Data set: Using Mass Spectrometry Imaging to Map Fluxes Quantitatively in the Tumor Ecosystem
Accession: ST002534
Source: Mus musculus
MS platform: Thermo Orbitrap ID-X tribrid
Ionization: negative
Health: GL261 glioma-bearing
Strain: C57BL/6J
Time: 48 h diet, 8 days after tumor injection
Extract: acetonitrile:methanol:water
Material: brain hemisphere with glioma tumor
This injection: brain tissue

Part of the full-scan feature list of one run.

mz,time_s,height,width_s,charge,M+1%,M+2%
93.035,324,5.3e3,11,-,-,-
160.098,324,4.4e3,13,-,-,-
127.897,324,3.9e3,55,-,-,-
161.045,324,3.3e3,38,-,-,-
308.093,324,3.2e3,11,-,-,-
91.040,324,3.0e3,35,-,-,-
80.975,324,2.8e3,13,-,-,-
469.203,324,2.7e3,6,-,-,-
159.077,324,2.2e3,9,-,-,-
308.091,324,1.8e3,11,-,-,-
339.192,324,1.5e3,9,-,-,-
290.088,326,4.2e3,15,-,-,-
116.035,326,3.2e3,26,-,-,-
99.045,326,3.1e3,9,-,-,-
103.004,326,2.4e3,16,-,-,-
180.061,326,2.2e3,11,-,-,-
178.108,326,2.2e3,9,-,-,-
159.066,326,1.8e3,54,-,-,-
95.980,328,2.6e4,20,-,-,-
175.018,328,1.8e4,13,-,-,-
158.119,328,7.7e3,11,-,-,-
74.025,328,2.1e3,7,-,-,-
378.080,328,1.5e3,11,-,-,-
125.900,330,1.5e4,22,-,-,-
130.931,330,1.1e4,56,-,-,-
83.025,330,9.4e3,11,-,-,-
173.495,330,8.0e3,24,-,-,-
506.114,330,2.4e3,7,-,-,-
511.152,330,2.2e3,11,-,-,-
114.902,330,1.5e3,20,-,-,-
94.990,330,1.5e3,43,-,-,-
105.936,331,1.7e4,43,-,-,-
351.048,331,1.5e4,11,-,-,-
484.132,331,8.2e3,11,1,27,-
134.865,331,8.2e3,15,-,-,-
351.046,331,6.0e3,9,-,-,-
512.164,331,5.5e3,11,-,-,-
510.183,331,3.6e3,7,-,-,-
175.035,331,3.6e3,16,-,-,-
74.991,331,3.5e3,11,-,-,-
102.020,331,3.3e3,20,-,-,-
101.061,331,2.6e3,13,-,-,-
223.799,331,2.5e3,11,-,-,-
96.970,331,2.2e3,20,-,-,-
483.124,331,2.2e3,11,-,-,-
127.003,331,2.1e3,5,-,-,-
216.830,331,2.0e3,20,-,-,-
117.056,331,1.5e3,22,-,-,-
132.868,333,1.7e4,15,-,-,-
197.007,333,1.4e4,18,-,-,-
114.936,333,1.3e4,28,-,-,-
234.992,333,1.1e4,13,-,-,-
71.014,333,9.9e3,28,-,-,-
134.866,333,7.8e3,13,-,-,-
212.835,333,7.0e3,15,-,-,-
214.833,333,6.6e3,16,-,-,-
278.999,333,6.3e3,16,-,-,-
132.929,333,5.3e3,43,-,-,-
127.897,333,5.0e3,16,-,-,-
116.934,333,4.9e3,39,-,-,-
136.863,333,4.9e3,9,-,-,-
194.869,333,4.4e3,18,-,-,-
205.832,333,3.5e3,16,-,-,-
203.834,333,3.2e3,13,-,-,-
386.113,333,2.8e3,13,-,-,-
175.007,333,2.8e3,15,-,-,-
365.036,333,2.8e3,11,-,-,-
215.838,333,2.1e3,13,-,-,-
201.021,333,2.0e3,17,-,-,-
174.333,333,2.0e3,13,-,-,-
221.800,333,2.0e3,13,-,-,-
224.803,333,1.6e3,19,-,-,-
274.921,333,1.5e3,15,-,-,-
175.000,333,1.4e3,11,-,-,-
358.973,333,1.4e3,13,-,-,-
372.031,335,1.8e4,11,-,-,-
253.003,335,1.8e4,11,1,6,-
358.047,335,1.7e4,11,-,-,-
350.049,335,1.4e4,11,-,-,-
115.002,335,1.3e4,7,-,-,-
99.009,335,1.0e4,15,-,-,-
85.030,335,8.6e3,19,-,-,-
107.934,335,8.1e3,30,-,-,-
177.026,335,7.1e3,11,-,-,-
156.946,335,6.5e3,13,-,-,-
393.013,335,4.7e3,11,-,-,-
123.901,335,4.6e3,15,-,-,-
389.013,335,4.5e3,13,-,-,-
375.004,335,4.3e3,7,-,-,-
190.036,335,4.0e3,37,-,-,-
196.867,335,3.5e3,18,-,-,-
175.081,335,3.1e3,9,-,-,-
174.967,335,2.9e3,13,-,-,-
358.035,335,2.6e3,9,-,-,-
175.038,335,2.2e3,15,-,-,-
175.046,335,2.1e3,9,-,-,-
373.028,335,2.0e3,7,-,-,-
175.043,335,1.6e3,15,-,-,-
165.034,335,1.4e3,9,-,-,-
87.764,335,1.4e3,7,-,-,-
